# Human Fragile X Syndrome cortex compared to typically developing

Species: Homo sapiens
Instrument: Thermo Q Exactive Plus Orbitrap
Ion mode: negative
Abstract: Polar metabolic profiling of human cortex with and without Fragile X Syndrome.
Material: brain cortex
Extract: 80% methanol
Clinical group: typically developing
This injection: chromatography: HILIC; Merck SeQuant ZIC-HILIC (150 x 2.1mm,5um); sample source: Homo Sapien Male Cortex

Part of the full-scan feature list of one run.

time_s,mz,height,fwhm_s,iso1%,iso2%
756,663.116,8.4e4,10,26,-
757,284.041,2.0e5,14,14,-
757,185.090,1.4e5,29,-,-
757,136.051,1.4e5,16,-,-
757,146.045,1.3e5,30,-,-
757,173.008,9.0e4,16,-,-
757,146.094,8.0e4,19,-,-
757,108.019,7.9e4,52,-,-
757,82.040,6.7e4,46,-,-
757,440.009,5.9e4,17,32,-
757,125.035,5.8e4,16,-,-
757,238.128,5.5e4,76,-,-
757,128.526,5.3e4,7,-,-
757,533.174,4.8e4,17,26,-
757,502.014,4.8e4,15,24,-
757,483.987,4.2e4,20,-,-
757,86.023,4.2e4,19,-,-
757,99.019,4.0e4,16,-,-
757,685.097,3.8e4,14,-,-
757,127.050,3.7e4,28,-,-
757,488.138,8.4e4,17,33,-
757,445.942,4.2e4,13,-,-
758,111.008,1.5e5,22,-,-
758,196.061,1.4e5,14,-,-
758,358.019,7.9e4,16,15,7
758,107.043,5.5e4,14,-,-
758,89.026,4.6e4,12,-,-
759,302.070,4.5e4,14,-,-
759,353.178,3.7e4,17,18,-
760,159.527,1.5e5,17,-,-
760,320.082,5.8e4,14,-,-
760,160.051,4.5e4,7,-,-
760,163.048,4.1e4,23,-,-
760,219.066,3.9e4,17,-,-
760,111.027,3.7e4,14,-,-
760,364.027,1.1e5,22,-,-
761,145.051,1.5e5,10,-,-
761,118.040,1.1e5,16,-,-
761,131.035,9.4e4,6,-,-
761,171.067,8.8e4,30,-,-
